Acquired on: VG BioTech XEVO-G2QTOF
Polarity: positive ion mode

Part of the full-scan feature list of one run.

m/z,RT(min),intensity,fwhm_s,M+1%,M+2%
388.203,3.25,5.5e2,1,-,-
227.129,3.25,5.0e2,1,-,-
158.003,3.25,4.6e2,3,-,-
314.140,3.25,7.1e2,2,-,-
287.107,3.25,6.8e2,2,-,-
175.148,3.25,4.9e2,3,-,-
208.139,3.26,5.8e2,1,-,-
375.150,3.26,4.7e2,1,-,-
210.149,3.26,4.4e2,2,-,-
442.117,3.26,5.0e2,2,-,-
217.154,3.26,7.4e2,2,-,-
209.114,3.26,6.0e2,1,-,-
517.138,3.26,4.3e2,1,-,-
259.082,3.27,5.7e2,2,-,-
219.100,3.27,9.6e2,2,25,-
205.083,3.27,4.2e2,1,-,-
481.166,3.27,4.2e2,2,-,-
295.102,3.27,1.2e3,2,-,-
375.139,3.27,5.0e2,3,-,-
457.079,3.27,4.9e2,3,-,-
495.723,3.27,5.0e2,3,-,-
145.048,3.27,4.3e2,2,-,-
495.212,3.28,5.9e2,1,-,-
594.211,3.28,5.7e2,1,-,-
359.148,3.28,5.1e2,0,20,-
295.098,3.28,1.1e3,1,-,-
594.201,3.28,8.2e2,1,-,-
478.647,3.28,5.6e2,2,-,-
356.106,3.28,4.5e2,3,-,-
127.039,3.28,5.6e2,1,-,-
145.049,3.29,5.1e2,3,-,-
209.153,3.29,6.1e2,2,-,-
147.117,3.29,5.2e2,3,-,-
504.185,3.29,7.0e2,3,-,-
205.086,3.29,5.9e2,2,-,-
475.173,3.29,5.0e2,1,-,-
343.078,3.29,4.3e2,1,-,-
345.130,3.30,7.9e2,1,-,-
205.083,3.30,5.2e2,1,-,-
594.246,3.30,9.7e2,1,-,-
448.215,3.30,8.2e2,1,-,-
329.137,3.30,4.5e2,1,-,-
478.660,3.30,8.2e2,1,-,-
165.053,3.30,7.1e2,2,-,-
478.652,3.31,8.8e2,1,54,-
597.163,3.31,5.7e2,1,-,-
207.102,3.31,4.4e2,2,-,-
182.081,3.31,8.4e2,3,-,-
597.184,3.31,7.2e2,1,-,-
206.082,3.31,4.5e2,2,-,-
329.133,3.31,4.4e2,2,-,-
331.127,3.31,4.3e2,3,-,-
359.170,3.31,6.1e2,1,-,-
133.064,3.31,6.1e2,1,-,-
423.180,3.32,7.4e2,2,-,-
345.134,3.32,6.9e2,2,-,-
197.081,3.32,5.1e2,2,-,-
427.134,3.32,4.5e2,3,-,-
193.085,3.33,7.5e2,3,-,-
163.075,3.33,8.4e2,2,-,-
343.178,3.33,7.3e2,3,-,-
261.086,3.33,6.1e2,2,-,-
161.059,3.33,7.5e2,2,-,-
579.256,3.33,7.9e2,1,-,-
359.170,3.33,5.9e2,1,-,-
163.112,3.33,4.7e2,3,-,-
197.076,3.33,4.7e2,1,-,-
131.049,3.34,1.4e3,2,-,-
709.195,3.34,6.0e2,2,-,-
291.174,3.34,5.1e2,1,-,-
395.074,3.34,1.2e3,2,-,-
191.106,3.34,6.5e2,2,-,-
697.177,3.34,5.4e2,1,-,-
402.176,3.34,8.9e2,2,-,-
694.215,3.34,6.9e2,2,36,29
224.068,3.34,4.5e2,3,-,-
175.039,3.34,6.3e2,3,-,-
395.085,3.34,5.3e2,1,-,-
325.113,3.34,4.8e2,1,-,-
186.056,3.35,4.6e2,4,-,-
871.233,3.35,5.4e2,1,-,-
181.122,3.35,5.3e2,2,-,-
209.154,3.35,6.9e2,1,-,-
425.088,3.35,5.4e2,1,-,-
199.131,3.35,4.6e2,2,-,-
211.132,3.35,4.3e2,1,-,-
481.182,3.35,8.4e2,4,-,-
580.266,3.35,6.5e2,2,-,-
191.108,3.35,6.1e2,2,-,-
492.185,3.35,4.9e2,2,-,-
694.223,3.35,4.7e2,1,-,-
209.117,3.36,1.2e3,4,-,-
492.194,3.36,4.4e2,2,-,-
495.235,3.36,5.1e2,2,-,-
422.240,3.36,8.4e2,1,18,-
291.172,3.36,4.9e2,1,-,-
495.247,3.36,4.5e2,4,-,-
415.142,3.36,4.4e2,2,-,-
261.084,3.36,5.5e2,1,-,-
261.087,3.36,8.8e2,5,-,-
697.164,3.36,7.9e2,2,-,-
179.106,3.37,8.1e2,3,-,-
395.068,3.37,6.8e2,1,-,-
343.174,3.37,4.3e2,2,-,-
163.114,3.37,4.2e2,1,-,-
245.092,3.37,5.9e2,1,-,-
291.178,3.37,6.7e2,1,-,-
178.087,3.37,4.5e2,3,-,-
697.182,3.37,4.3e2,1,-,-
398.139,3.37,6.1e2,1,-,-
213.167,3.37,4.9e2,3,-,-
199.133,3.37,4.4e2,2,-,-
173.132,3.38,1.0e3,5,-,-
354.094,3.38,1.1e3,1,-,-
449.045,3.38,8.2e2,1,-,-
763.113,3.38,6.2e2,3,-,-
661.200,3.38,6.0e2,1,-,-
191.143,3.39,1.3e3,5,-,-
133.103,3.39,5.1e2,1,-,-
129.055,3.39,6.0e2,3,-,-
515.117,3.39,5.0e2,3,-,-
470.154,3.39,8.5e2,3,41,-
707.187,3.39,7.8e2,1,21,-
167.143,3.39,7.5e2,2,-,-
1117.208,3.39,7.3e2,1,66,-
1115.188,3.39,6.0e2,2,-,-
760.112,3.39,5.7e2,1,-,-
303.101,3.39,1.2e3,3,-,-
157.049,3.39,1.1e3,3,-,-
372.127,3.39,6.8e2,2,-,-
394.061,3.39,6.5e2,3,-,-
1116.229,3.39,5.1e2,1,-,-
647.201,3.39,5.0e2,2,-,-
449.037,3.40,8.4e2,3,-,-
762.109,3.40,9.9e2,2,-,-
175.060,3.40,8.3e2,2,-,-
227.165,3.40,8.0e2,1,-,-
761.090,3.40,6.1e2,2,-,-
151.112,3.40,5.3e2,3,-,-
543.134,3.40,4.7e2,2,-,-
147.065,3.40,4.5e2,3,-,-
145.028,3.40,9.8e2,4,14,-
504.187,3.40,8.8e2,0,-,-
1116.195,3.40,8.4e2,2,-,-
180.038,3.40,8.0e2,3,-,-
579.203,3.40,4.7e2,2,-,-
1117.222,3.40,6.3e2,2,-,-
559.611,3.40,1.2e3,1,55,-
504.193,3.40,1.0e3,1,-,-
515.125,3.40,4.8e2,3,-,-
139.039,3.41,6.4e2,3,-,-
579.255,3.41,5.2e2,1,-,-
504.172,3.41,4.9e2,1,-,-
760.097,3.41,6.1e2,3,-,-
761.107,3.41,5.6e2,2,-,-
551.126,3.41,5.0e2,2,-,-
661.187,3.41,4.4e2,3,56,-
408.012,3.41,4.5e2,1,-,-
289.081,3.41,1.4e3,1,-,-
210.156,3.41,5.5e2,2,-,-
449.041,3.41,1.0e3,1,-,-
760.084,3.41,5.2e2,1,-,-
652.247,3.41,4.4e2,4,-,-
398.142,3.42,1.0e3,1,-,-
308.095,3.42,4.9e2,1,-,-
504.186,3.42,1.3e3,1,-,-
478.150,3.42,5.2e2,1,-,-
210.155,3.42,5.0e2,1,-,-
559.117,3.42,4.8e2,1,-,-
709.197,3.42,4.5e2,1,-,-
707.184,3.43,4.4e2,3,-,-
225.075,3.43,6.5e2,2,-,-
470.229,3.43,5.4e2,2,-,-
165.041,3.43,5.1e2,1,-,-
611.175,3.44,8.9e2,1,-,-
356.101,3.44,6.1e2,1,-,-
158.961,3.44,5.4e2,3,-,-
478.149,3.44,4.6e2,1,-,-
341.139,3.44,1.3e3,2,-,-
504.190,3.44,7.8e2,1,-,-
175.075,3.44,7.2e2,2,-,-
385.122,3.44,5.5e2,1,-,-
178.058,3.45,6.8e2,2,-,-
727.213,3.45,6.9e2,1,-,-
85.065,3.46,5.1e2,3,-,-
388.146,3.46,4.3e2,1,-,-
826.311,3.46,4.4e2,2,-,-
480.150,3.47,4.7e2,2,-,-
325.067,3.47,5.3e2,2,26,-
607.263,3.47,4.7e2,2,-,-
119.085,3.47,1.1e3,3,16,-
150.099,3.47,7.1e2,2,-,-
432.259,3.47,6.3e2,2,-,-
211.134,3.47,4.5e2,2,-,-
165.092,3.47,4.5e2,1,-,-
389.151,3.47,4.5e2,1,-,-
388.142,3.47,7.4e2,2,-,-
121.101,3.47,6.3e2,3,-,-
440.115,3.47,5.3e2,3,-,-
151.145,3.48,1.2e3,2,-,-
